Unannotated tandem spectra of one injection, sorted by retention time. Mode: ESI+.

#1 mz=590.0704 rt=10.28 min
175.131  2
177.129  1
389.257  1
587.551  5
588.553  3
590.070  100

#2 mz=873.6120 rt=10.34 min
117.091  2
175.134  3
186.127  5
273.189  2
389.256  2
748.518  2
749.016  4
749.520  2
873.609  100

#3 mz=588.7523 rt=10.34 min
117.089  73
175.136  100
201.096  59
447.281  89
505.338  67
545.376  61

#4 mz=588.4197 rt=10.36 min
117.089  66
231.112  64
380.250  67
389.253  100
496.335  73
505.330  64
558.023  100

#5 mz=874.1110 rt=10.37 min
117.091  1
175.135  2
186.126  2
748.518  2
872.602  3
874.112  100

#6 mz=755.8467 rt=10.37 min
157.121  4
173.120  4
709.484  3
755.846  100

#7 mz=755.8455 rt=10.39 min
447.294  4
755.849  100

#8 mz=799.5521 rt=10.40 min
157.122  4
491.324  3
799.556  100

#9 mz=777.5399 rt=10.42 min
99.080  2
117.090  1
157.121  2
175.134  1
177.121  1
186.124  1
206.140  1
215.166  2
755.861  1
777.541  100

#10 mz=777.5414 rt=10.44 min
115.074  1
117.091  1
157.121  3
175.133  1
177.117  1
206.139  1
429.281  1
774.857  1
775.191  1
777.541  100

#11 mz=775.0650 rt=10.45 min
99.080  52
117.089  23
157.122  100
177.117  28
206.139  30
215.164  29
371.245  20
771.528  45
772.044  57
772.537  28

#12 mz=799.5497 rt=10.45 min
157.123  6
206.141  4
741.504  3
796.510  3
799.554  100

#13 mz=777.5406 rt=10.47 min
99.079  1
157.122  4
206.139  1
215.163  1
371.243  1
774.862  1
775.196  1
777.541  100

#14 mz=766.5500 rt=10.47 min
99.080  23
115.074  11
157.121  100
177.119  20
215.163  28
233.175  11
353.229  11
371.241  23
429.285  22
487.331  10

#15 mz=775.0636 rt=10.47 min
99.080  26
115.076  17
157.121  100
177.119  19
206.138  40
215.162  33
371.241  24
771.542  26
772.041  32
772.543  27

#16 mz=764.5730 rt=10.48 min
99.079  39
157.121  100
158.125  12
177.118  12
215.162  24
295.187  13
371.242  18
429.284  21
487.327  11
585.404  10

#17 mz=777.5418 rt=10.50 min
99.081  1
157.121  3
177.117  1
206.138  1
215.161  1
371.240  1
774.859  1
775.193  1
775.535  1
777.541  100

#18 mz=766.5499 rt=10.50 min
99.079  19
117.090  11
157.121  100
158.125  15
215.163  28
295.188  14
353.232  15
371.242  18
429.288  19
527.362  11

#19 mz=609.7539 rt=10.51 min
117.090  3
186.127  1
233.176  2
331.198  2
609.751  100

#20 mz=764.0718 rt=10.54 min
99.080  21
115.074  24
157.121  100
177.117  11
215.165  19
353.227  13
371.243  25
429.287  19
527.358  12
545.371  12

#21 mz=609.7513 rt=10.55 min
117.090  2
175.132  1
371.236  1
389.255  1
409.269  1
409.775  1
447.293  2
554.375  1
607.411  1
609.751  100

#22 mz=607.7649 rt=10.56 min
117.090  100
175.066  35
175.134  38
203.091  42
409.267  31
438.281  38
447.295  50
505.340  33
605.400  47

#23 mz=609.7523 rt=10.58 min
117.093  1
157.102  1
174.073  1
175.134  1
203.091  1
313.196  1
389.249  1
447.294  1
563.381  1
609.751  100

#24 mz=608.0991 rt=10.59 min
117.091  46
175.136  59
186.127  40
331.211  47
447.299  100
467.311  64
505.338  62
605.419  51

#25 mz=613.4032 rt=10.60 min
174.069  3
249.061  2
609.418  4
609.752  21
610.085  100
610.340  2
610.418  51
610.756  15
611.086  6
611.424  2

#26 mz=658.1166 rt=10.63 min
657.447  7
657.786  12
658.115  76
658.451  100

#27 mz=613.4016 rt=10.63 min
174.072  3
203.095  2
389.256  2
609.420  3
609.752  21
610.087  100
610.420  52
610.757  18
611.089  4
611.422  2

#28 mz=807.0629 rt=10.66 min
99.080  2
117.090  2
157.120  4
807.065  100

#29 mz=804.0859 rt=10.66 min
69.912  42
157.121  100
158.128  47
206.138  52
215.162  71
563.383  50
800.562  57
801.067  58

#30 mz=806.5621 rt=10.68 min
99.080  1
157.120  2
177.118  2
206.141  1
215.164  2
235.160  1
371.242  1
806.562  100

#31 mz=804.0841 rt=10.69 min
99.078  39
157.121  100
158.127  21
177.119  22
206.138  35
215.163  39
216.166  22
235.160  30
801.051  23
801.568  21

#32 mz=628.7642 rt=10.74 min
371.247  2
628.764  100

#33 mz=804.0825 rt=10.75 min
99.080  21
115.073  20
117.089  18
157.120  100
206.137  33
215.167  54
487.321  17
800.558  28
801.066  28
801.563  27

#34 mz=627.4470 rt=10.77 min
117.087  25
157.105  19
175.134  20
215.146  13
313.195  31
409.269  19
447.288  19
542.020  20
624.035  100
625.042  21

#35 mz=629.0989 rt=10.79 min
117.093  1
175.133  1
186.123  1
233.171  2
313.202  1
409.264  1
438.293  1
467.313  1
621.415  1
629.097  100

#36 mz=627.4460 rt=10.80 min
117.088  40
175.132  24
186.123  22
233.171  28
313.197  25
389.255  24
438.294  27
447.292  30
505.336  22
624.039  100

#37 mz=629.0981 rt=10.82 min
175.131  1
389.253  1
409.268  1
438.284  1
447.299  1
496.333  1
505.330  1
563.380  1
621.421  2
629.098  100

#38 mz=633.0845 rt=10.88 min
175.071  4
203.092  4
204.091  3
563.368  3
629.095  8
629.433  35
629.767  100
630.099  44
630.432  10
630.768  5

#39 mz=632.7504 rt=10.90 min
174.073  3
247.048  2
628.765  3
629.098  47
629.433  100
629.767  62
630.100  22
630.329  2
630.439  7
630.781  2

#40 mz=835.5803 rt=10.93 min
99.079  2
157.123  4
835.580  100

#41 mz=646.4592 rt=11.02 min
117.087  65
175.131  100
233.176  66
313.204  80
409.275  51
447.298  47
621.418  56
643.781  57

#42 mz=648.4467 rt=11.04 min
117.088  2
174.068  1
175.131  1
233.171  1
331.207  1
438.291  1
496.345  1
505.345  1
621.418  1
648.445  100

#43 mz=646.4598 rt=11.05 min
117.090  100
175.133  66
380.243  34
389.249  39
409.773  34
438.290  43
447.292  38
467.813  52
505.338  64
563.386  53

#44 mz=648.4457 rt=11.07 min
117.088  2
157.102  1
389.251  2
447.298  2
496.336  1
505.332  1
525.847  1
554.379  1
621.422  1
648.445  100

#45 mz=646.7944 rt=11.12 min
117.090  83
389.247  91
409.270  64
438.289  65
447.292  69
496.329  83
496.835  55
505.339  100
563.382  56
621.430  52

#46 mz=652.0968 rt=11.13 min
174.071  1
232.114  1
648.114  4
648.446  39
648.781  100
649.115  60
649.451  16
649.784  8
650.117  1

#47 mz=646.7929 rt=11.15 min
117.090  58
380.245  49
389.251  100
409.278  43
438.286  78
447.297  70
467.310  57
496.331  48
505.344  47
621.425  72

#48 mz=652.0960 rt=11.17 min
648.110  4
648.445  40
648.663  1
648.780  100
649.036  1
649.115  70
649.446  22
649.783  8
650.121  3
650.447  1

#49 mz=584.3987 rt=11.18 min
584.066  100
584.399  80
584.734  57

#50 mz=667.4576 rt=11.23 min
648.116  7
648.445  13
667.457  100

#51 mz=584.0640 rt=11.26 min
123.041  3
174.069  3
581.281  3
584.065  100

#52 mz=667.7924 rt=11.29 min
313.196  2
371.245  2
389.252  2
447.295  1
554.367  2
648.113  2
667.792  100

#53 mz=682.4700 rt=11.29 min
680.466  5
682.469  100

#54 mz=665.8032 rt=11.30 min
115.077  77
115.961  79
117.957  63
175.132  66
389.251  83
438.283  66
505.337  100
663.439  70
663.697  64

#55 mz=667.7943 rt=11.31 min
115.073  1
117.089  2
175.137  1
233.176  1
313.201  1
380.245  1
409.775  1
447.288  2
648.782  1
667.791  100

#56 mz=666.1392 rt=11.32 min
117.092  70
157.103  72
175.133  100
291.210  51
313.190  55
380.745  57
505.338  72
621.419  74

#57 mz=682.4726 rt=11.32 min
681.458  9
681.799  8
682.132  84
682.468  100
682.800  61

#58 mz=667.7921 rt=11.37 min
175.133  1
371.242  1
380.246  1
389.251  1
438.290  1
447.293  1
467.308  2
505.338  1
563.382  1
667.793  100

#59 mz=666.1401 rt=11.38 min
117.089  75
175.131  66
389.257  50
409.266  51
438.287  86
447.291  100
467.313  75
505.334  72
525.353  66
621.422  61

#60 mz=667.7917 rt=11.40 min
117.091  1
380.248  1
389.251  1
438.291  1
447.296  1
467.310  1
496.333  1
505.335  1
621.424  1
667.792  100

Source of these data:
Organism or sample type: Mus musculus
Instrument: impact
Preparation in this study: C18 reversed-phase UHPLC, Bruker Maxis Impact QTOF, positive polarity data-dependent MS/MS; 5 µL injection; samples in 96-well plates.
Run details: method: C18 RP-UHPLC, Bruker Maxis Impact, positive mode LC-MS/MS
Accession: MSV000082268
